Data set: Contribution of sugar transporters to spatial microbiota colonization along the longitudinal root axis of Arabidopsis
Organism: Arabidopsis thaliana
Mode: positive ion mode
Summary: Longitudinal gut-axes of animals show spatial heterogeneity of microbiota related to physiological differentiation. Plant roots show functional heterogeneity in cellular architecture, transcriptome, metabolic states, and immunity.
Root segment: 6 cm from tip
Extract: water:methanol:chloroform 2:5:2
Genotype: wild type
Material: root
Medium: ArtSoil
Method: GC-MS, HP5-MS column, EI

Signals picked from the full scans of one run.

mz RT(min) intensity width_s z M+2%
126.032 15.87 2.5e3 1 - -
200.072 15.87 2.3e3 2 - -
130.069 15.87 1.5e4 2 - -
202.077 15.87 1.2e4 2 - -
257.118 15.87 1.1e4 2 - -
158.065 15.87 1.0e4 2 - -
232.123 15.87 7.1e3 2 - -
132.062 15.87 6.9e3 1 - -
213.092 15.87 6.7e3 2 - -
84.030 15.87 6.5e3 2 - -
89.043 15.87 6.3e3 3 - -
170.053 15.87 6.2e3 2 - -
142.063 15.87 5.8e3 2 - -
115.053 15.87 5.2e3 2 - -
185.076 15.87 5.0e3 2 - -
101.043 15.87 4.3e3 2 - -
216.094 15.87 4.0e3 2 - -
116.056 15.87 3.8e3 3 - -
127.042 15.87 3.7e3 1 - -
203.083 15.87 3.5e3 1 - -
145.058 15.87 2.8e3 2 - -
187.077 15.87 2.7e3 2 - -
184.064 15.87 2.6e3 1 - -
321.146 15.87 2.6e3 1 - -
156.035 15.87 2.3e3 2 - -
215.099 15.87 3.7e3 3 - -
323.141 15.87 2.4e3 4 - -
383.168 15.89 6.8e3 2 1 -
249.089 15.90 2.6e3 5 - -
290.137 15.90 2.4e3 2 - -
439.219 15.90 2.6e3 12 - -
438.221 15.91 4.5e3 12 - -
146.066 15.92 6.4e3 2 - -
308.161 15.92 1.2e4 1 1 14
220.111 15.92 4.0e3 2 - -
119.042 15.92 2.5e3 2 - -
362.182 15.93 6.9e3 1 - -
243.127 15.93 6.4e3 1 - -
323.133 15.93 9.3e3 1 - -
363.159 15.93 5.6e3 1 - -
293.082 15.93 4.0e3 1 - -
130.062 15.93 2.4e3 2 - -
437.220 15.94 1.0e4 13 - -
338.149 15.94 6.7e3 2 1 12
249.091 15.94 6.7e3 2 - -
324.136 15.94 3.9e3 5 - -
347.163 15.95 3.0e3 8 - -
127.032 15.95 2.9e3 1 - -
262.097 15.96 1.1e4 5 - -
307.166 15.96 8.9e3 5 - -
334.141 15.96 3.1e3 2 - -
287.105 15.96 2.4e3 2 - -
322.140 15.96 1.8e4 5 - -
207.078 15.96 8.1e3 2 - -
261.090 15.96 6.1e3 5 - -
233.062 15.96 4.3e3 5 - -
466.206 15.96 3.7e3 5 1 36
273.094 15.97 5.7e3 3 1 -
248.082 15.97 3.2e3 4 - -
376.152 15.97 3.0e3 4 - -
230.122 15.97 2.6e3 4 - -
306.159 15.97 6.2e3 5 - -
277.157 15.97 5.4e3 4 - -
351.143 15.97 5.1e3 4 - -
263.098 15.97 3.5e3 4 - -
173.052 15.97 2.6e3 6 - -
103.061 15.97 1.9e4 5 - -
129.041 15.97 1.7e4 5 - -
207.075 15.97 8.7e3 5 - -
306.157 15.97 6.0e3 2 - -
133.019 15.98 9.0e3 6 - -
250.094 15.98 2.5e3 4 - -
117.041 15.98 1.6e4 5 1 21
331.170 15.98 1.4e4 3 - -
157.074 15.98 1.1e4 5 - -
221.093 15.98 7.4e3 3 - -
332.174 15.98 7.3e3 2 - -
291.136 15.98 4.4e3 7 1 45
150.058 15.98 3.2e3 7 - -
72.042 15.98 2.7e3 3 - -
453.199 15.98 2.3e3 1 - -
191.099 15.98 2.0e4 2 1 8
189.083 15.98 1.9e4 2 1 -
219.115 15.98 1.6e4 6 - -
305.153 15.98 1.1e4 3 - -
143.058 15.98 7.6e3 3 1 -
229.116 15.98 7.2e3 3 - -
249.089 15.98 6.8e3 3 - -
231.104 15.98 6.4e3 2 - -
364.179 15.98 5.9e3 1 - -
203.099 15.98 5.6e3 2 - -
245.120 15.98 5.4e3 2 1 -
345.152 15.98 5.1e3 4 - -
333.171 15.98 3.8e3 2 - -
230.120 15.98 3.2e3 3 - -
183.056 15.98 2.5e3 2 - -
317.153 15.98 2.4e3 3 - -
133.051 15.99 8.7e3 6 - -
69.032 15.99 3.6e3 1 - -
145.021 15.99 3.0e3 2 - -
81.036 15.99 2.9e3 2 - -
241.116 15.99 2.8e3 2 - -
127.029 16.01 2.9e3 9 - -
127.031 16.02 2.7e3 3 - -
217.107 16.04 6.2e3 2 - -
78.027 16.05 5.7e3 17 - -
117.042 16.05 3.7e3 3 - -
145.037 16.05 2.3e3 1 - -
245.112 16.10 5.5e3 2 1 16
117.038 16.11 3.3e3 2 - -
177.083 16.11 4.2e3 2 - -
417.191 16.11 3.2e3 2 - -
322.155 16.11 2.4e3 1 - -
103.060 16.12 1.9e4 2 1 -
507.244 16.12 1.8e4 2 1 27
291.137 16.12 1.6e4 2 1 -
393.191 16.12 1.5e4 2 1 20
321.159 16.12 1.0e4 2 - -
205.106 16.12 9.7e3 2 - -
129.041 16.12 9.5e3 2 - -
419.205 16.12 7.9e3 2 1 20
293.149 16.12 7.7e3 2 1 -
143.057 16.12 7.7e3 2 1 -
189.083 16.12 7.6e3 2 - -
343.169 16.12 7.6e3 2 1 -
243.131 16.12 6.9e3 2 - -
157.073 16.12 4.8e3 2 1 25
177.081 16.12 4.4e3 2 1 -
612.324 16.12 4.4e3 2 1 37
206.106 16.12 4.0e3 2 - -
230.122 16.12 3.8e3 2 - -
150.057 16.12 3.7e3 2 - -
190.089 16.12 3.5e3 2 - -
130.074 16.12 3.5e3 3 - -
215.100 16.12 3.4e3 2 - -
317.151 16.12 3.1e3 2 - -
203.098 16.12 2.9e3 2 - -
271.128 16.12 2.8e3 1 - -
304.144 16.12 2.8e3 2 - -
309.151 16.12 2.6e3 2 - -
345.158 16.12 2.5e3 2 - -
131.040 16.12 1.5e4 3 1 -
441.177 16.12 6.3e3 2 1 25
456.203 16.12 5.8e3 1 1 -
203.095 16.12 3.0e3 2 - -
294.149 16.12 2.4e3 2 - -
127.029 16.12 3.1e3 49 - -
207.042 16.13 8.0e3 4 - -
267.013 16.14 2.4e3 2 1 -
281.061 16.14 1.7e4 2 1 15
232.123 16.14 1.6e4 2 1 -
358.145 16.14 1.1e4 2 1 7
341.031 16.14 5.9e3 2 1 23
429.105 16.14 5.7e3 1 1 31
503.126 16.14 4.1e3 2 1 37
415.052 16.14 3.5e3 2 1 32
401.002 16.14 2.8e3 2 1 -
252.126 16.21 4.6e3 4 1 12
327.283 16.23 4.5e3 2 1 -
129.043 16.23 3.9e3 1 - -
117.042 16.24 7.7e3 2 1 9
131.040 16.28 6.4e3 35 - -
169.074 16.29 1.3e4 2 1 7
243.131 16.29 9.6e3 2 1 -
271.128 16.29 9.1e3 2 1 15
129.075 16.29 8.2e3 3 - -
191.098 16.29 6.1e3 2 1 -
129.040 16.29 5.7e3 2 - -
103.060 16.29 5.1e3 3 - -
331.168 16.29 3.4e3 1 - -
189.081 16.29 3.4e3 2 - -
305.151 16.29 2.9e3 1 - -
229.115 16.29 2.9e3 3 - -
89.045 16.29 2.5e3 6 - -
205.113 16.30 6.8e3 3 - -
157.074 16.31 5.5e3 3 1 -
327.320 16.32 1.0e4 2 1 7
290.134 16.36 1.4e4 2 1 29
333.150 16.36 2.7e3 2 - -
305.151 16.36 4.8e3 2 - -
392.189 16.36 3.9e3 2 - -
217.103 16.37 7.7e3 2 - -
316.156 16.37 7.2e3 2 1 18
301.129 16.37 2.6e3 2 - -
202.076 16.37 2.5e3 2 - -
78.027 16.38 5.2e3 17 - -
204.107 16.42 9.4e3 2 - -
217.102 16.42 4.1e3 2 - -
205.110 16.42 2.7e3 2 - -
319.169 16.51 5.4e3 4 1 15
217.109 16.55 2.9e3 3 - -
341.032 16.56 2.9e3 2 - -
208.040 16.56 2.4e3 2 - -
295.114 16.56 1.3e4 2 1 19
207.040 16.56 1.1e4 2 - -
281.062 16.56 1.0e4 2 1 -
369.136 16.56 9.9e3 2 1 22
355.083 16.56 3.2e3 1 - -
341.029 16.56 2.8e3 2 - -
217.109 16.61 2.3e3 3 - -
78.027 16.62 4.5e3 3 - -
72.041 16.73 2.9e3 5 - -
234.240 16.73 2.5e3 1 - -
262.238 16.74 1.9e4 1 1 -
82.079 16.74 1.6e4 1 - -
80.063 16.74 1.6e4 2 - -
93.072 16.74 1.5e4 1 - -
94.080 16.74 1.3e4 1 - -
121.104 16.74 1.2e4 1 - -
68.063 16.74 1.2e4 2 - -
135.117 16.74 1.1e4 2 - -
109.104 16.74 1.1e4 2 - -
96.094 16.74 1.1e4 2 - -
145.033 16.74 1.0e4 1 - -
107.088 16.74 1.0e4 1 - -
150.111 16.74 9.8e3 2 - -
77.033 16.74 9.6e3 1 - -
409.146 16.74 9.6e3 1 1 18
178.176 16.74 9.0e3 2 1 -
69.071 16.74 9.0e3 4 - -
131.046 16.74 7.6e3 3 1 -
149.132 16.74 7.4e3 2 - -
149.094 16.74 7.0e3 1 - -
108.095 16.74 6.7e3 2 - -
83.087 16.74 6.6e3 4 - -
97.102 16.74 5.5e3 4 - -
61.013 16.74 5.4e3 5 - -
131.085 16.74 5.3e3 2 - -
105.072 16.74 5.3e3 2 - -
122.111 16.74 5.1e3 2 - -
123.119 16.74 4.8e3 2 - -
136.092 16.74 4.6e3 1 - -
119.088 16.74 4.5e3 2 - -
136.124 16.74 4.5e3 2 - -
220.225 16.74 4.0e3 2 - -
145.100 16.74 4.0e3 1 - -
65.040 16.74 3.6e3 2 - -
108.060 16.74 3.2e3 1 - -
381.150 16.74 3.2e3 2 1 19
83.053 16.74 3.1e3 4 - -
121.067 16.74 3.0e3 1 - -
92.063 16.74 3.0e3 1 - -
110.076 16.74 3.0e3 4 - -
123.083 16.74 3.0e3 3 - -
352.291 16.74 2.9e3 2 1 -
124.126 16.74 2.9e3 2 - -
139.116 16.74 2.4e3 2 - -
111.083 16.74 2.4e3 4 - -
120.096 16.74 2.4e3 1 - -
110.110 16.74 5.1e3 2 - -
133.104 16.74 4.4e3 2 - -
66.047 16.74 3.7e3 2 - -
116.034 16.74 3.4e3 3 - -
355.280 16.74 3.2e3 2 - -
163.142 16.74 2.8e3 2 - -
120.094 16.74 2.6e3 2 - -
137.134 16.74 2.6e3 2 - -
151.113 16.74 2.3e3 2 - -
118.042 16.74 2.4e3 1 - -
217.105 16.75 2.3e3 1 - -
84.060 16.76 7.6e3 2 - -
98.076 16.76 6.7e3 2 - -
185.107 16.76 3.7e3 3 - -
183.092 16.76 2.7e3 3 - -
109.067 16.76 2.5e3 4 - -
354.309 16.76 2.5e3 1 - -
145.074 16.77 7.3e3 2 - -
96.060 16.77 6.7e3 3 - -
199.122 16.77 6.3e3 2 1 -
97.068 16.77 4.5e3 4 - -
264.254 16.77 4.4e3 2 1 -
357.295 16.77 3.7e3 2 1 12
222.240 16.77 3.5e3 1 1 -
134.111 16.77 2.6e3 4 - -
378.152 16.78 2.4e3 2 - -
337.268 16.78 1.2e4 2 1 -
262.238 16.78 6.4e3 2 - -
314.299 16.78 5.7e3 2 1 -
150.108 16.78 3.8e3 1 - -
178.177 16.78 3.3e3 2 - -
217.112 16.78 2.6e3 1 - -
93.073 16.79 1.4e4 2 - -
91.057 16.79 1.1e4 2 - -
149.063 16.79 7.5e3 3 - -
131.084 16.79 5.1e3 1 - -
163.149 16.79 2.3e3 2 - -
78.039 16.79 6.3e3 1 - -
149.135 16.79 5.3e3 2 - -
335.252 16.79 4.2e3 2 1 -
339.284 16.81 1.4e4 2 1 8
337.268 16.83 7.1e3 2 1 -
80.059 16.83 4.1e3 3 - -
262.238 16.83 3.8e3 2 1 -
217.111 16.84 1.7e4 2 1 11
364.192 16.84 1.1e4 2 - -
394.197 16.84 8.0e3 2 - -
393.191 16.84 5.2e3 2 - -
262.138 16.84 4.7e3 2 - -
143.057 16.84 4.5e3 2 - -
395.194 16.84 3.8e3 2 - -
191.097 16.84 3.7e3 3 - -
277.156 16.84 3.4e3 2 - -
336.161 16.84 3.2e3 1 - -
172.100 16.84 2.5e3 2 - -
189.083 16.84 6.7e3 2 1 -
365.196 16.84 5.2e3 2 - -
305.147 16.84 5.1e3 2 - -
78.027 16.84 5.0e3 12 - -
103.060 16.84 5.0e3 2 - -
143.059 16.84 4.0e3 8 - -
221.092 16.84 3.7e3 2 1 15
89.044 16.84 3.0e3 2 - -
133.049 16.84 2.8e3 3 - -
171.063 16.84 2.5e3 1 - -
170.071 16.84 2.5e3 2 - -
131.040 16.85 7.3e3 1 - -
131.042 16.86 5.0e3 3 - -
372.208 16.86 2.7e3 2 1 -
357.183 16.86 1.9e4 2 1 13
128.058 16.93 3.2e3 2 - -
109.105 16.93 7.3e3 2 - -
312.281 16.93 7.1e3 2 - -
99.067 16.93 5.7e3 2 - -
285.235 16.93 5.2e3 1 1 18
229.170 16.93 5.2e3 2 - -
111.114 16.93 4.8e3 2 - -
157.074 16.93 4.5e3 2 - -
188.128 16.93 3.9e3 2 - -
213.138 16.93 3.8e3 2 - -
134.070 16.93 3.8e3 1 - -
70.077 16.93 3.2e3 2 - -
96.091 16.93 3.2e3 2 - -
82.077 16.93 3.2e3 2 - -
86.057 16.93 2.7e3 1 - -
355.319 16.93 2.5e3 2 - -
101.009 16.93 2.4e3 2 - -
133.071 16.93 2.0e4 2 - -
81.072 16.93 1.9e4 2 - -
67.056 16.93 1.8e4 2 - -
95.089 16.93 1.8e4 2 - -
98.076 16.93 1.7e4 2 - -
297.235 16.93 1.6e4 2 1 -
61.013 16.93 1.5e4 2 1 6
83.088 16.93 1.4e4 2 - -
77.026 16.93 1.4e4 2 - -
171.090 16.93 1.3e4 2 1 -
297.302 16.93 1.2e4 2 1 -
187.121 16.93 1.1e4 2 - -
243.186 16.93 1.1e4 1 - -
159.089 16.93 1.1e4 2 1 7
111.085 16.93 1.1e4 2 - -
72.042 16.93 1.1e4 2 - -
97.102 16.93 1.1e4 2 - -
271.219 16.93 9.8e3 2 1 -
241.171 16.93 9.5e3 2 - -
215.154 16.93 8.7e3 2 1 -
299.251 16.93 8.5e3 2 1 8
97.069 16.93 7.9e3 2 - -
85.051 16.93 7.7e3 1 - -
69.034 16.93 7.1e3 2 - -
227.154 16.93 7.0e3 2 1 -
93.073 16.93 6.7e3 2 - -
84.060 16.93 6.6e3 2 - -
255.187 16.93 6.5e3 2 1 -
71.087 16.93 6.2e3 2 - -
99.069 16.93 6.2e3 2 - -
112.092 16.93 5.9e3 2 - -
199.122 16.93 5.5e3 1 - -
327.287 16.93 5.4e3 2 1 -
89.044 16.93 5.1e3 2 1 -
83.052 16.93 4.8e3 1 - -
217.115 16.93 4.7e3 1 - -
311.252 16.93 4.7e3 1 - -
121.105 16.93 4.6e3 2 1 -
223.214 16.93 4.6e3 2 - -
173.104 16.93 4.4e3 2 - -
107.089 16.93 4.4e3 2 - -
340.293 16.93 4.4e3 1 - -
135.120 16.93 4.3e3 2 - -
283.219 16.93 4.3e3 2 - -
244.190 16.93 4.1e3 1 - -
105.041 16.93 3.8e3 1 - -
269.203 16.93 3.4e3 1 - -
85.103 16.93 3.2e3 2 - -
149.136 16.93 3.0e3 2 - -
154.140 16.93 2.8e3 2 - -
68.062 16.93 2.7e3 2 - -
123.120 16.93 2.5e3 2 - -
115.040 16.94 2.6e3 1 - -
204.107 16.96 4.7e3 3 - -
131.040 16.97 6.9e3 50 - -
398.131 16.97 6.7e3 2 1 15
255.097 16.97 6.5e3 2 1 -
133.019 16.97 5.1e3 3 - -
133.051 16.97 4.3e3 2 - -
239.065 16.97 4.2e3 2 1 17
270.120 16.97 3.9e3 2 - -
318.159 16.97 3.6e3 2 - -
373.106 16.97 3.5e3 2 1 -
394.136 16.97 3.4e3 2 1 27
